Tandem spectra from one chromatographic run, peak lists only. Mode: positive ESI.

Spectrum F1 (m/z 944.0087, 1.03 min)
941.4716 999
341.3177 947
853.5216 741
884.5616 723
911.2953 723
733.9292 706
697.6777 620
860.2502 620

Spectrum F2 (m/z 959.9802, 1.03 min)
246.0107 999
752.6420 899
958.0492 859
809.5777 839
956.3314 759
884.5081 739
957.9938 739
849.9377 699
902.0008 699

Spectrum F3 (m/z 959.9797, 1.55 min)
442.4914 999
941.4773 999
902.0269 880
451.4962 829
694.9518 829
502.8170 778
507.5047 745
957.9960 745
404.3867 728
789.9857 660
678.9596 626
708.0291 626
882.4731 593
940.9902 508

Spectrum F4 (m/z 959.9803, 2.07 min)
451.4865 999
957.9951 762
424.4800 649
772.7570 608
406.9880 567
477.4453 556
318.9237 505
901.9883 474
941.4617 463
713.8817 432
940.9745 422
395.4756 391
949.9532 391
497.8401 381
917.2157 381

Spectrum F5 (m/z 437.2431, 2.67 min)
260.3083 999
276.1702 812
347.8812 656
295.9420 640
355.1870 625
320.9020 609
434.2807 609
299.1931 593
434.3267 593
283.0687 546

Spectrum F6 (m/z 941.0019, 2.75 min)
442.4982 999
479.0327 820
189.0162 803
927.0400 785
473.8548 731
829.9333 714
275.1526 678
736.1067 678

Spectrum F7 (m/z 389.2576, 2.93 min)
149.0248 999
329.8515 385
103.0561 366
237.9552 359
349.9857 353
133.0884 346
192.0325 333
167.0341 320
364.9186 287
374.8546 268
150.0273 255
386.3895 255
370.2259 248
386.9485 248
177.9967 242
236.8635 235
343.9987 235
329.1687 229
387.2265 215

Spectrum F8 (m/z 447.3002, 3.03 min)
447.2940 999
445.2580 99
190.0410 96
341.4235 92
425.0126 89
430.2887 89
187.1005 87
445.3289 80
417.2409 78
311.1453 75
343.0324 73
378.9810 71
243.9886 68
344.0283 66
364.9225 66
409.9316 65
445.1800 61
445.2364 45

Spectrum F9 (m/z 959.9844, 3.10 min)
867.8466 999
911.8875 690
165.0119 654
886.7562 642
941.5237 595
932.3983 559
755.0605 547
708.0431 535
770.8203 488
501.5848 476
437.8512 464
792.3907 464
849.6918 464
894.2629 464
863.1978 452
758.9427 440
793.3153 440
536.8143 428
864.9236 428
627.3987 416
941.0597 416
940.9742 297

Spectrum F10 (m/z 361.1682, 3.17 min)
171.0014 999
189.1229 999
301.0411 999
275.0965 960
271.1268 864
341.0226 864
299.0865 845
282.9114 807
303.2274 807
321.1589 807
359.2321 807
359.0421 749
150.8204 730
344.9515 730
345.1844 730
320.9057 672
359.1611 653

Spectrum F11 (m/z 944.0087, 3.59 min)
151.0698 999
881.6724 999
539.0895 974
742.7247 924
707.0898 899
386.2327 874
678.0503 874
839.0278 874

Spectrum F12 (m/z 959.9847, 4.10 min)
669.7180 999
240.1275 883
391.9724 837
671.0113 837
682.0472 837
809.7509 837
847.9238 837
885.2639 837
894.6979 813
921.7402 813

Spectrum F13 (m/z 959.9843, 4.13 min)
957.9914 999
731.9230 947
801.4023 913
518.9868 844
940.9319 810
710.8475 775
735.7939 758
604.7956 689
817.7498 689
872.2261 689
700.7491 655
754.0167 655
842.0635 655
689.7034 637
303.1963 620
647.7955 620
888.8617 620
911.7856 620
865.3395 603
893.7455 603
897.7124 603
308.1535 551

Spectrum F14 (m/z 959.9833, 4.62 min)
424.9183 999
673.7155 856
872.1499 809
204.0686 777
209.0338 777
854.7934 666
891.2844 634
935.6104 602
453.9757 587
601.4039 587
669.8571 587
419.9649 571
492.8210 571
909.2637 571
916.0153 555

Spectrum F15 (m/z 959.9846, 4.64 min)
957.9953 999
135.0031 802
371.0498 704
884.5478 704
262.9256 655
460.0084 638
748.2899 638
376.2508 622
578.2871 622
807.8607 606
822.7144 606
918.7098 606
741.0182 573
894.5076 573
957.8934 573

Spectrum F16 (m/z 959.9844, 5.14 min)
507.9923 999
814.7248 866
265.9709 799
413.2624 699
881.2123 699
751.9305 683
228.9459 666
259.1699 666
779.2751 666
482.2310 632
850.7250 632
188.0189 616
806.1077 616
940.9745 616
350.9095 599
911.0706 599
682.3589 582
907.6558 582
918.2510 582
948.7794 500
957.9930 433

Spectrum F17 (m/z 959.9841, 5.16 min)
610.3337 999
679.4300 892
401.0310 821
880.1905 785
893.7573 767
825.6907 678
777.2043 642
875.0200 642
465.8486 624

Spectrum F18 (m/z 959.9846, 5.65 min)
910.2480 999
265.9612 869
871.6444 832
514.8604 814
904.3793 814
786.6594 795
268.9522 777
622.7468 777
882.7195 740
132.9920 722
858.3929 666
718.7488 647
882.8556 647

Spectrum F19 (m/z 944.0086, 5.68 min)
738.2091 999
206.0521 763
850.6266 745
846.8116 726
901.8018 726
676.2852 708
786.9163 708
823.2624 690
822.6858 672
928.8716 672
632.8093 654
158.9612 636
525.9468 636
864.6841 636

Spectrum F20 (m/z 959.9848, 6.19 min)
226.9478 999
942.9840 531
369.1889 510
862.3738 500
873.4136 500
288.9182 458
751.4067 427
828.8160 427
426.8278 406
753.0770 385
479.8696 375
869.2369 375
842.8258 364
866.7860 364
905.9178 364
957.9979 323

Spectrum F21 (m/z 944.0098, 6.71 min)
226.9478 999
810.8723 946
931.6391 803
843.8661 785
879.2047 731
583.8420 696
804.8199 696
864.7657 678
135.0031 660
556.1439 660
844.2535 660
264.9333 642
682.7384 624
825.0217 624
825.7421 624

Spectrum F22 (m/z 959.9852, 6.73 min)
958.0017 999
637.7698 966
735.2324 933
636.0572 916
158.0215 849
911.7914 833
412.1222 816
389.4271 783
226.9543 750
371.1531 733
863.3850 700
175.0379 683
893.9178 683
933.8392 683
159.9789 666
158.9611 650
268.9619 650
465.2259 633
899.8242 633
397.2538 616
640.7939 616
659.8505 616

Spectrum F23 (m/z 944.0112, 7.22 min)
147.9987 999
686.2946 999
175.8551 960
641.7465 901
822.9081 901
346.9652 881
295.0904 803
399.1283 783
226.9443 764
503.8473 744
597.7878 744
313.1740 725
496.9597 725
600.8718 725
477.0270 685

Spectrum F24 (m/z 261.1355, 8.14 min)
244.2032 999
232.0763 926
118.9348 901
129.9821 877
156.8904 852
259.0750 633

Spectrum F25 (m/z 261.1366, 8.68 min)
259.1144 999
258.9649 442
219.1460 418
132.9896 409
135.0007 376
259.0802 360
205.9691 352
194.9474 311
217.1590 303

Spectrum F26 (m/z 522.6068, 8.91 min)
503.3075 999
519.8301 746
274.9776 686
123.1383 671
407.8346 671
288.9214 626
294.8920 626
366.9474 611
441.3351 611
337.1599 566
381.1844 566
387.2033 566
429.9044 566
520.3521 566
248.0807 537
270.3081 537
283.9433 537
483.9498 537
489.4774 537

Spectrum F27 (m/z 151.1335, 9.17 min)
135.1030 999
151.1298 353
134.0955 338
120.0801 158
149.1068 120
105.8958 115
136.1064 100
133.9346 96
104.0485 88
149.0211 84
139.0612 81
135.0401 75
105.0557 69
121.0838 64

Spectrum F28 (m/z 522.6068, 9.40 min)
510.4894 999
270.3163 981
519.8622 906
321.2090 851
252.8730 832
388.8506 814
253.0660 795
177.1057 740
224.0758 740
320.8559 722
379.1398 722
498.5588 722
506.2893 703
268.2933 684
437.2311 684
317.9004 666
386.8591 666
426.2894 666
170.9910 648
520.5839 648
455.2906 574
520.3351 500

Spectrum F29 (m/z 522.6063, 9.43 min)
485.2776 999
457.2848 981
488.8308 928
451.4857 909
507.4902 909
518.4702 909
520.8292 856
306.9016 820
322.8589 820
442.4776 820
480.4715 820
486.3128 820
498.9944 820
490.3015 803
320.8741 785
253.8693 767
388.8462 767
284.8262 749
498.4922 731
202.9018 696
321.9370 696
447.9786 696

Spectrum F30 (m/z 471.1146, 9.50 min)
172.1154 999
128.1462 868
469.2939 746
184.9940 258
351.9991 258
453.0771 253
441.2477 249
469.4940 249
116.0525 230
173.1174 230
140.0675 225
287.0439 216
337.1384 216
373.2073 216
425.8664 211
265.9634 206
337.8549 202
299.2072 197
397.1597 197
469.2558 197
435.2401 192
456.1068 188

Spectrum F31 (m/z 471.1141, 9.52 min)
172.1165 999
116.0519 378
469.3703 309
469.2853 252
288.0407 240
286.0410 203
283.1794 186
243.9449 146
173.1149 143
254.0691 140
267.1015 137
261.1247 126
119.0584 123
243.9760 123
358.8951 123
431.0650 123
451.2827 123
200.9532 120
314.7961 117
335.1787 117
387.2075 117
290.0186 115

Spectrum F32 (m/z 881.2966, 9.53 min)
471.1049 999
473.1024 810
472.1069 475
474.1042 310
172.1165 250
475.1017 220
226.9469 103
116.0519 80
173.1175 74
472.9586 57
430.9165 54
286.0412 53
466.9403 46
518.8281 46
475.1685 40
270.9729 39
174.1097 38
288.9182 38
182.8456 37
470.2014 37
471.2419 37
472.9966 37

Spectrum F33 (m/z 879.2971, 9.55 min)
471.1040 999
473.0982 741
472.1103 255
172.1163 171
474.1030 149
475.0987 145
226.9511 119
347.2841 59
877.5767 58
761.2582 57
116.0489 56
189.0874 55
173.1174 53
591.9533 53
286.0163 52
296.0278 50
412.2030 49
503.4140 48
381.6743 47
551.8438 47
430.8996 46
430.9409 45

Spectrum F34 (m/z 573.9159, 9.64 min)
573.9131 999
564.4160 749
158.9762 738
527.9752 725
571.4180 642
144.0763 619
570.8786 606
509.9815 595
565.3792 583
374.8777 571
289.9204 559
539.3582 535
298.1616 523
320.1862 511
438.9348 511
571.9204 511
325.0655 500
565.8873 500
263.1095 476
388.8502 476
539.2842 476
417.7532 464

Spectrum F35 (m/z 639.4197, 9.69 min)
121.0230 999
631.4330 922
250.1634 876
570.3127 784
534.8105 753
203.1286 692
232.9805 692
422.7425 676
365.0022 661
230.1127 645
554.3712 645
226.9483 630
158.9661 615
637.2775 599
506.9343 584
508.8629 538
576.3788 538
569.3172 522

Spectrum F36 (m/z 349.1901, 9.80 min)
119.0800 999
347.1435 955
195.1389 910
347.2837 888
347.2425 688

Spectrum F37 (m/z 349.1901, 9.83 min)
318.1592 999
233.1626 931
347.1689 762
347.2594 728
147.9115 660
129.9796 644

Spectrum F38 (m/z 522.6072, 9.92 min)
519.3401 999
270.3168 882
519.3810 765
142.0647 752
491.6990 727
490.8124 687
519.8029 687
472.8242 675
156.1831 636
403.2018 623
439.2388 610
388.8459 584
184.8921 571
271.3267 571
319.9687 571
320.8602 571
389.8158 571
434.9035 571
128.9606 532
133.0837 532
383.2192 532
250.9319 519

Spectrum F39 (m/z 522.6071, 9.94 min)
184.8848 999
503.3119 566
384.9120 535
485.7992 525
259.0064 515
316.1003 494
315.1951 473
520.2795 432
485.2730 422
488.3334 412
156.8778 402
327.0993 402
405.8397 402
216.1249 391
268.2964 381
465.7969 381
505.5103 371
520.3613 371
226.9477 360
271.3202 360
446.2151 360
519.3403 360

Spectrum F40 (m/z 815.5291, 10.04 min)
813.4918 999
314.1923 761
276.0412 699
647.3188 699
200.9522 649
376.1769 624
301.2102 587
430.9131 587
813.5522 587
321.8617 574
326.9875 574
268.8507 537
431.9037 537
378.8178 524
620.7611 524
242.9263 512
93.0675 500
158.9710 500
341.2135 500
549.4943 500
325.0722 487
466.3079 487

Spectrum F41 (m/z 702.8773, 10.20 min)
430.9128 999
158.9625 467
226.9521 394
362.9268 301
294.9407 194
538.8309 144
566.8832 144
498.9080 127
132.9827 107
365.3442 103
700.5378 99
499.9190 95
532.6997 95
343.1794 93
613.5332 93
197.9738 91
397.0711 89
407.3202 87
159.9662 85
430.7837 83
431.9125 83
297.1793 81

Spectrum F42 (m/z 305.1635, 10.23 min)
303.0999 999
275.1360 525
217.0152 401
288.2283 391

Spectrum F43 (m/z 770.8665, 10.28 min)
226.9513 999
566.8899 952
158.9626 655
498.8895 603
430.9069 537
362.9266 386
767.5275 320
474.3880 288
194.9965 254
698.4594 254
767.6699 254
566.9719 245
695.4174 245
363.2137 240
442.3101 240
605.8924 240
121.0690 231
502.0487 231
634.8770 226
462.8939 221
237.1515 217
431.8982 217

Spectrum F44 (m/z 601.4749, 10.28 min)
226.9485 999
599.3392 521
362.9406 428
598.4401 403
115.1114 354
111.0461 341
271.1597 323
430.9078 304
332.8184 298
227.9623 279
330.2474 267
349.8553 267
139.0871 254
222.9511 254
265.9514 254
129.9911 248
400.9156 236
459.2146 236
465.2089 236
213.1831 223
421.1524 223
466.2182 217

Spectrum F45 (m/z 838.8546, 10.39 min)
226.9518 999
430.9097 205
158.9633 183
702.8635 178
362.9376 168
703.8693 137
566.8848 129
566.7302 117
770.8409 111
634.8721 107
294.9503 105
347.9112 105
336.9263 96
469.9320 96
173.1578 94
226.8818 94
265.9590 90
498.9062 90
256.9576 88
293.0155 88
270.9631 84
563.8297 84

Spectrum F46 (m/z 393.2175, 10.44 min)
149.0252 999
189.0901 856
116.0548 713
262.8834 713
314.2524 682
311.1134 650
391.2537 650
338.2644 634
197.9739 618
318.6671 602
158.9635 587
323.1341 587
138.9767 555
391.2054 412

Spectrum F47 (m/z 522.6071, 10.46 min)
184.8840 999
388.8463 891
485.2964 638
186.8908 590
519.8370 578
271.3235 554
203.1086 542
158.0865 493
185.8909 493
265.9648 493
317.9286 481
520.3748 470
411.8716 458
456.8250 458
516.7719 458
321.8654 446
346.9577 446
488.8437 446
417.1755 421
455.3354 397
320.8609 337
519.3525 313

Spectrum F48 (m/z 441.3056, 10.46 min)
438.2384 999
439.2867 629
379.8258 509
439.7771 462
252.8935 444
362.1825 444
377.2393 416
439.4684 416
184.8829 389
231.0827 389
383.3752 389
218.0749 379
268.9716 370
142.9366 361
324.3229 361
408.1924 351
317.1697 333
439.3510 333
267.9640 324

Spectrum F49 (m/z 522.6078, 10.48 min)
320.8651 999
226.9468 815
520.3295 536
203.1200 488
520.2932 408
507.7007 392
215.1168 376
385.2401 368
439.1481 368
290.7035 360
133.0836 352
213.1452 352
249.1062 344
519.3403 344
182.9021 336
306.8945 336
184.8888 328
262.8996 328
453.3141 320
457.3569 320
503.3049 320
519.2880 320

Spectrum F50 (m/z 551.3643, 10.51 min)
551.3561 999
481.2556 260
351.1071 117
527.9841 115
177.1122 111
122.1004 109
156.0656 109
298.3539 109
130.9890 107
130.1613 99
520.2661 97
158.9607 91
282.9517 89
345.0181 89
479.2725 89
275.1098 87
416.2778 87
496.5256 87
157.9040 85
509.9858 83
297.3613 81
518.3295 81

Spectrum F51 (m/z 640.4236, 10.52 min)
283.2567 999
576.3788 696
226.9504 645
255.2028 633
300.9700 595
158.9590 569
200.9476 569
570.3347 557
284.2678 531
508.1359 531
324.8644 518
575.3521 518
607.3628 518
236.9860 506
262.1097 506
284.8530 506
569.2969 493
312.2976 481
369.6861 481
515.8948 481
606.3871 481
573.2775 468

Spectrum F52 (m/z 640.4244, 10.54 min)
640.4175 999
283.2621 718
226.9489 542
569.3091 516
218.9192 405
439.9316 359
638.5986 333
302.2094 307
508.1403 300
336.9316 294
445.2404 294
122.0982 287
282.3226 281
310.9661 281
504.9333 281
310.3137 274
475.1814 274
158.9608 268
275.1460 268
372.9457 268
485.2906 268
255.2345 261

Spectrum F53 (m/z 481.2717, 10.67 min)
441.2982 999
442.2971 342
443.3011 75
479.2402 70
226.9568 62
315.2906 59
158.9611 54
359.1364 53
479.3310 52
254.1389 49
338.3671 48
442.3686 47
475.3030 47
133.0883 45
218.9281 45
348.8212 44
400.1826 42
443.8768 42
210.9428 41
213.0058 41
298.1683 41
344.2903 41

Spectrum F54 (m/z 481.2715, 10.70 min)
441.2973 999
442.3035 212
441.3589 99
479.3265 61
158.9661 60
479.7475 56
397.1507 49
338.3560 48
478.3275 43
128.9629 42
267.1177 42
341.1954 42
343.1363 42
439.1431 42
446.2867 42
140.0745 41
209.0365 40
411.2137 40
162.9401 39
413.2704 38
226.9627 37
443.3028 35

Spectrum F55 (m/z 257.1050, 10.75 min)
189.0793 999
240.1368 784
200.1417 607
173.0819 544
239.1493 531
121.0910 518
255.1902 481
190.0877 443

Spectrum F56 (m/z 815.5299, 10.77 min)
226.9517 999
540.8799 579
399.2120 507
135.0078 471
227.9564 413
254.1326 413
813.4645 406
510.1209 376
301.2209 369
469.9168 369
538.3466 362
150.1321 355
549.5043 340
294.9401 333
539.0579 333
191.0327 326
245.9884 318
413.2747 318
270.9665 311
360.0234 311
462.8640 311
480.0050 311

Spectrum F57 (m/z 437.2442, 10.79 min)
226.9539 999
320.8629 758
434.3024 758
184.8844 747
300.9689 659
401.2226 648
435.2171 549
300.9931 516
235.0508 483
321.8622 472
435.2839 439
273.0672 417
434.1988 406
252.8761 395
308.2000 395
371.1523 395
270.3215 384

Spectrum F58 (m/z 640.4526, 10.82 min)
226.9496 999
362.9330 642
301.0931 523
265.9309 460
562.9039 452
637.3630 428
638.4525 420
638.6178 412
380.2722 397
573.8448 389
531.7452 381
310.3158 373
331.2409 373
238.9047 365
503.3159 357
606.3971 357
218.9164 349
637.5339 349
638.4889 349
569.3206 341
230.9346 333
298.8974 333

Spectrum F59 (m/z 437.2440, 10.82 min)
434.2824 999
149.0246 868
406.1727 630
435.2172 488
300.9691 478
371.1575 478
434.2235 478
175.0064 456
129.9888 434
141.0538 434
226.9179 434
341.0595 423
399.2000 413
164.0420 391
202.8961 391
232.8894 391
226.9605 380
184.8903 337
435.2853 337

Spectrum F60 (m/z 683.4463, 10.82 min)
613.3408 999
538.9007 536
320.8595 509
199.0900 481
680.4058 481
564.9219 472
617.5035 472
255.9378 454
299.2967 436
583.8662 436
158.9616 427
150.1223 381
325.2736 381
408.9368 381
226.9484 363
283.2632 363
345.2363 363
357.1592 363
436.1956 354
617.3007 345
441.2895 336
681.4826 336

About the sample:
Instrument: maXis
Run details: method: LC-ESI-qToF MS/MS, maXis; run type: blank
Title: Cyanobacteria
